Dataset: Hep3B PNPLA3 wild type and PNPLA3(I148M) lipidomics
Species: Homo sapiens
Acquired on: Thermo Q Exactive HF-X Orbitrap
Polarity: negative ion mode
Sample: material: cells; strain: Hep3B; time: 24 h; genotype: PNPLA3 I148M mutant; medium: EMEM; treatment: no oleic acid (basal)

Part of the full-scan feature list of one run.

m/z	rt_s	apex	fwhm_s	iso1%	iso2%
1378.1076	1048	1.5e5	7	101	45
1300.0922	1048	4.5e4	9	78	-
902.7315	1048	3.9e4	4	-	-
1327.1096	1049	4.2e4	6	-	-
662.6095	1050	7.5e4	4	-	-
1290.1529	1050	6.4e4	6	78	-
938.6880	1052	1.2e5	20	55	-
764.6035	1052	5.9e4	6	59	-
716.6170	1054	3.4e4	30	-	-
899.7223	1055	3.9e4	10	-	-
227.9816	1056	4.7e4	31	-	-
762.5986	1056	1.7e5	20	-	-
1046.7726	1056	7.8e4	5	63	31
706.6359	1057	1.7e5	5	52	14
774.6223	1057	1.6e5	5	44	10
248.9450	1057	4.2e4	16	-	-
242.9944	1058	4.5e4	28	-	-
701.5101	1058	3.6e4	31	-	-
852.6491	1059	3.0e5	7	59	18
866.6648	1059	1.1e5	32	54	-
814.6352	1060	2.5e5	8	55	16
784.6230	1060	1.5e5	7	42	-
214.4996	1060	4.9e4	11	-	-
882.6214	1060	3.8e4	8	-	-
710.6222	1061	2.9e5	5	48	46
737.6415	1061	2.2e5	5	55	-
834.6286	1061	2.1e5	5	54	20
900.7161	1061	1.9e5	6	62	17
674.6454	1061	1.1e5	6	48	-
1210.8405	1061	6.3e4	6	83	-
854.7088	1061	4.9e4	5	-	-
968.7029	1061	4.5e4	5	-	-
285.2071	1061	3.7e4	6	-	-
1085.7797	1063	1.4e5	9	76	33
642.5965	1063	4.9e4	5	-	-
1059.7631	1063	4.2e4	10	68	-
840.6210	1063	4.1e4	20	-	-
314.1122	1064	4.9e4	16	-	-
766.6035	1064	4.7e4	5	-	-
864.6493	1065	3.5e4	5	-	-
682.6369	1066	1.5e5	5	37	-
750.6237	1066	1.5e5	5	41	-
985.7479	1066	9.3e4	12	66	-
1141.8434	1066	3.6e4	19	-	-
721.5859	1067	3.5e4	11	-	-
1011.7641	1068	2.3e5	9	60	22
786.6377	1068	4.7e4	6	52	-
1222.8418	1068	4.6e4	5	-	-
841.6276	1068	3.5e4	22	-	-
1037.7798	1069	1.4e5	8	77	27
817.6507	1069	4.5e4	5	-	-
878.6641	1071	5.5e4	6	78	-
248.8895	1071	3.6e4	30	-	-
248.9725	1072	2.4e5	84	-	-
792.6180	1072	1.2e5	6	-	-
202.9391	1072	9.9e4	138	-	-
524.5129	1072	8.4e4	124	-	-
852.6491	1072	6.1e4	6	-	-
549.5258	1072	4.4e4	10	-	-
302.8297	1072	4.2e4	9	-	-
214.5013	1073	1.4e5	6	-	-
668.6124	1073	1.2e5	6	-	-
854.6639	1073	1.1e5	6	42	-
689.3326	1073	7.0e4	4	-	-
206.9420	1073	5.5e4	138	-	-
486.0035	1073	4.5e4	6	-	-
780.6717	1074	1.3e5	5	54	-
204.9399	1074	1.2e5	175	-	-
1334.2421	1074	8.9e4	4	97	-
694.2976	1074	8.0e4	4	-	-
1345.2749	1074	7.6e4	4	-	-
582.8806	1074	6.0e4	31	-	-
700.0007	1074	4.8e4	4	-	-
226.9847	1074	4.7e4	9	-	-
239.1287	1074	4.4e4	18	-	-
468.8965	1074	3.9e4	34	-	-
514.8930	1075	8.0e4	52	-	-
941.6947	1075	5.6e4	19	60	-
656.8852	1075	5.4e4	37	-	-
275.0763	1075	4.1e4	56	-	-
720.6519	1076	1.4e5	4	58	-
838.7135	1076	1.3e5	6	48	-
901.7098	1076	8.7e4	5	-	-
1020.6940	1076	8.1e4	4	57	-
588.8978	1076	6.7e4	53	-	-
876.6888	1076	5.7e4	4	73	-
789.6425	1076	5.3e4	4	-	-
682.6366	1077	6.1e4	5	-	-
1394.9199	1077	4.5e4	14	-	-
650.8683	1077	4.0e4	11	-	-
1443.9315	1078	4.0e4	17	-	-
750.6230	1078	3.5e4	4	-	-
666.5101	1079	3.7e4	30	-	-
790.6539	1080	3.6e4	5	-	-
1044.8566	1081	3.5e4	28	-	-
678.5480	1081	3.5e4	29	-	-
964.6239	1083	7.2e4	7	55	-
748.6168	1083	4.2e4	33	-	-
896.6359	1084	2.0e5	6	49	18
348.9540	1084	4.8e4	79	-	-
1017.8376	1084	3.9e4	70	-	-
1032.6105	1084	3.8e4	8	65	-
843.5927	1085	1.8e5	97	-	-
720.6512	1085	1.5e5	6	50	-
736.5852	1085	1.1e5	160	-	-
788.6390	1085	9.7e4	6	54	-
1141.8428	1085	4.3e4	26	85	-
1097.8597	1085	3.5e4	28	-	-
248.9482	1085	3.5e4	11	-	-
734.6670	1086	6.1e4	5	58	-
802.6553	1086	4.0e4	5	71	-
242.9944	1086	4.0e4	28	-	-
1039.9031	1086	4.0e4	11	83	-
708.6519	1087	1.3e5	6	-	-
720.5899	1087	6.1e4	86	-	-
248.8902	1087	3.6e4	14	-	-
762.6007	1088	1.9e5	102	-	-
1343.9005	1088	7.1e4	12	84	46
504.9365	1088	3.6e4	23	-	-
1107.8891	1088	3.4e4	7	100	-
696.6518	1091	2.3e5	7	58	11
764.6397	1091	1.7e5	7	50	-
666.6412	1091	1.1e5	6	46	-
734.6290	1091	5.9e4	6	-	-
878.6644	1091	5.0e4	7	79	-
1369.9166	1093	3.1e5	10	80	37
1419.9301	1093	1.1e5	16	89	-
1391.8973	1093	4.8e4	8	69	-
763.6044	1093	1.0e5	100	-	-
845.6013	1094	5.0e4	43	-	-
698.6230	1096	7.0e4	8	57	49
738.6625	1096	4.5e4	7	-	-
1417.9142	1098	1.1e5	9	87	-
697.4637	1098	5.9e4	9	99	-
823.6273	1098	5.1e4	12	50	-
822.6295	1098	4.1e4	7	-	-
1495.9598	1098	4.1e4	17	105	-
1485.9017	1098	4.0e4	12	82	-
721.5865	1098	3.6e4	25	-	-
1467.9281	1098	3.5e4	11	-	-
898.7358	1099	4.4e4	5	-	-
1445.9462	1100	2.4e5	15	90	-
692.6570	1100	4.6e4	9	68	-
696.6517	1103	2.1e5	6	45	13
889.7292	1103	1.5e5	22	29	-
764.6398	1103	9.6e4	5	56	-
956.7130	1104	7.7e4	16	34	-
619.4795	1104	4.1e4	33	-	-
711.4756	1104	3.6e4	7	-	-
1358.9198	1104	3.5e4	9	-	-
1443.9303	1105	2.0e5	8	76	-
710.4716	1105	8.0e4	7	86	-
248.8907	1105	3.6e4	7	-	-
249.0346	1105	3.5e4	24	-	-
1471.9620	1106	2.2e5	15	87	-
706.6725	1106	1.7e5	5	39	-
538.5287	1106	1.1e5	89	-	-
1013.7797	1106	8.7e4	8	73	-
774.6602	1106	6.7e4	4	-	-
1493.9444	1106	3.6e4	14	120	-
1579.9053	1106	3.4e4	9	117	-
244.9852	1107	1.3e5	421	-	-
1511.9178	1107	4.4e4	8	133	73
955.7104	1107	1.2e5	16	-	-
1039.7951	1108	1.4e5	7	66	29
1023.6975	1108	4.4e4	18	57	-
1383.9334	1109	9.2e4	9	103	39
842.6655	1109	5.8e4	7	50	-
748.6825	1110	6.4e4	6	-	-
248.9725	1111	2.2e5	46	-	-
1537.9327	1111	4.7e4	13	81	57
1044.8576	1111	3.7e4	15	-	-
764.6072	1111	3.4e4	56	-	-
537.5252	1112	2.5e5	121	-	-
1469.9462	1112	1.3e5	9	90	-
723.4787	1112	4.9e4	17	98	-
795.5887	1112	3.7e4	68	-	-
1450.9738	1113	1.2e5	9	-	-
203.9406	1113	4.7e4	83	-	-
1431.9312	1113	4.3e4	8	-	-
1409.9485	1114	2.0e5	9	84	44
795.6361	1115	6.6e4	10	-	-
234.9291	1115	9.7e4	208	-	-
670.6280	1115	5.4e4	4	-	-
1346.9202	1115	5.3e4	13	-	-
742.6320	1116	6.2e4	68	53	-
706.6728	1116	4.5e4	5	-	-
1459.9631	1117	3.8e4	12	79	-
1345.9169	1118	7.4e4	11	-	-
1393.9144	1118	6.5e4	10	-	-
739.6574	1119	2.2e5	5	56	-
676.6609	1119	2.2e5	4	-	-
836.6443	1119	1.9e5	4	64	25
890.6866	1119	9.4e4	20	49	24
1497.9753	1119	8.5e4	15	102	-
721.5870	1119	4.4e4	8	-	-
1435.9662	1120	1.6e5	8	81	41
214.4997	1120	6.6e4	27	-	-
848.6752	1120	4.9e4	22	-	-
916.7022	1121	1.2e5	21	48	-
